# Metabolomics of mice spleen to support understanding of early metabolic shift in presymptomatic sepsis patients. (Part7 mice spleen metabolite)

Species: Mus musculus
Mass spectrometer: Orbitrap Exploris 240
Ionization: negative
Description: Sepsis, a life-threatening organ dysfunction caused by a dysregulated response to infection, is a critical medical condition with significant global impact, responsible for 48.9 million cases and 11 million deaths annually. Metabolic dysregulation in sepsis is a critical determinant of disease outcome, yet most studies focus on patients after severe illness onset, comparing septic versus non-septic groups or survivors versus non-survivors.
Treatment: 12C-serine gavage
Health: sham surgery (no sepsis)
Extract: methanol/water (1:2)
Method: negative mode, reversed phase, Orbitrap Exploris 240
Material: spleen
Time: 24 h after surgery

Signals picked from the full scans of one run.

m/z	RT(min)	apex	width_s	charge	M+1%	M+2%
133.907	5.42	9.7e4	21	-	-	-
293.885	5.42	9.5e4	12	-	-	-
129.867	5.42	9.3e4	10	-	-	-
187.873	5.42	9.0e4	27	-	-	-
255.822	5.42	8.9e4	27	-	-	-
213.915	5.42	8.6e4	10	-	-	-
123.878	5.42	8.0e4	9	-	-	-
248.904	5.42	8.0e4	27	-	-	-
228.846	5.42	7.8e4	8	-	-	-
189.870	5.42	6.1e4	11	-	-	-
199.805	5.42	5.6e4	11	-	-	-
265.890	5.42	4.4e4	15	-	-	-
230.843	5.42	4.2e4	12	-	-	-
203.844	5.42	3.7e4	6	-	-	-
389.984	5.43	7.2e4	3	-	-	-
410.042	5.43	5.9e4	3	-	-	-
581.269	5.44	6.3e4	3	-	-	-
469.959	5.44	3.6e4	3	-	-	-
466.817	5.44	3.5e4	15	-	-	-
336.157	5.45	2.0e5	3	1	18	-
376.956	5.45	1.7e5	3	-	-	-
296.100	5.45	1.5e5	3	-	-	-
443.263	5.45	1.2e5	3	-	-	-
489.268	5.45	9.5e4	2	-	-	-
397.966	5.45	3.7e4	3	-	-	-
471.050	5.45	3.5e4	3	-	-	-
238.858	5.46	1.1e5	27	-	-	-
379.024	5.46	1.0e5	3	-	-	-
213.088	5.46	7.4e4	3	-	-	-
163.929	5.46	7.3e4	15	-	-	-
378.015	5.46	6.0e4	3	-	-	-
174.865	5.46	3.8e4	14	-	-	-
149.887	5.47	7.2e4	27	-	-	-
203.906	5.47	5.7e4	27	-	-	-
316.801	5.47	5.3e4	15	-	-	-
298.835	5.47	3.7e4	15	-	-	-
472.834	5.47	3.5e4	9	-	-	-
375.843	5.47	3.4e4	21	-	-	-
316.188	5.47	3.2e4	3	-	-	-
143.865	5.47	3.2e4	19	-	-	-
221.842	5.48	1.7e5	28	-	-	-
201.889	5.48	9.5e4	10	-	-	-
148.879	5.48	8.8e4	10	-	-	-
91.912	5.48	7.5e4	28	-	-	-
133.907	5.48	6.9e4	5	-	-	-
233.861	5.48	5.2e4	24	-	-	-
224.895	5.48	4.2e4	11	-	-	-
213.124	5.48	3.4e4	22	-	-	-
286.177	5.50	1.3e5	3	-	-	-
197.808	5.50	1.1e5	11	-	-	-
195.811	5.50	9.1e4	11	-	-	-
119.908	5.50	5.9e4	5	-	-	-
217.119	5.51	1.5e5	3	-	-	-
352.100	5.51	8.2e4	3	-	-	-
273.055	5.51	6.1e4	3	-	-	-
475.983	5.51	5.0e4	3	-	-	-
363.050	5.51	4.9e4	3	-	-	-
308.024	5.52	1.8e5	3	-	-	-
444.168	5.52	1.4e5	3	-	-	-
162.982	5.52	1.3e5	7	-	-	-
463.983	5.52	1.1e5	3	-	-	-
405.073	5.52	1.0e5	3	-	-	-
382.011	5.52	9.7e4	3	-	-	-
490.174	5.52	9.1e4	3	-	-	-
297.995	5.52	7.9e4	3	-	-	-
110.976	5.52	7.5e4	4	-	-	-
341.008	5.52	6.6e4	3	-	-	-
125.036	5.52	6.6e4	3	-	-	-
199.007	5.52	5.1e4	7	-	-	-
300.066	5.52	4.8e4	3	-	-	-
531.970	5.52	4.7e4	3	-	-	-
126.905	5.52	4.3e4	6	-	-	-
609.913	5.52	4.1e4	3	-	-	-
242.080	5.52	4.0e4	3	-	-	-
434.980	5.52	3.5e4	3	-	-	-
267.080	5.53	1.9e5	3	-	-	-
384.010	5.53	1.7e5	3	-	-	-
373.981	5.53	1.7e5	3	-	-	-
405.919	5.53	1.6e5	3	-	-	-
363.952	5.53	1.5e5	3	-	-	-
398.983	5.53	1.3e5	3	-	-	-
435.988	5.53	1.1e5	3	-	-	-
443.964	5.53	1.1e5	3	-	-	-
486.939	5.53	1.1e5	3	-	-	-
424.931	5.53	9.8e4	4	-	-	-
425.959	5.53	9.5e4	3	-	-	-
453.993	5.53	8.9e4	3	-	-	-
402.996	5.53	6.8e4	3	-	-	-
390.951	5.53	6.7e4	3	-	-	-
419.984	5.53	6.3e4	3	-	-	-
427.956	5.53	5.9e4	3	-	-	-
392.967	5.53	5.4e4	3	-	-	-
370.011	5.53	4.1e4	3	-	-	-
430.013	5.53	4.1e4	3	-	-	-
266.083	5.53	3.8e4	3	-	-	-
409.955	5.53	3.7e4	3	-	-	-
407.034	5.53	3.6e4	3	-	-	-
203.087	5.53	3.4e4	11	-	-	-
445.962	5.53	3.3e4	3	-	-	-
375.063	5.53	3.2e4	3	-	-	-
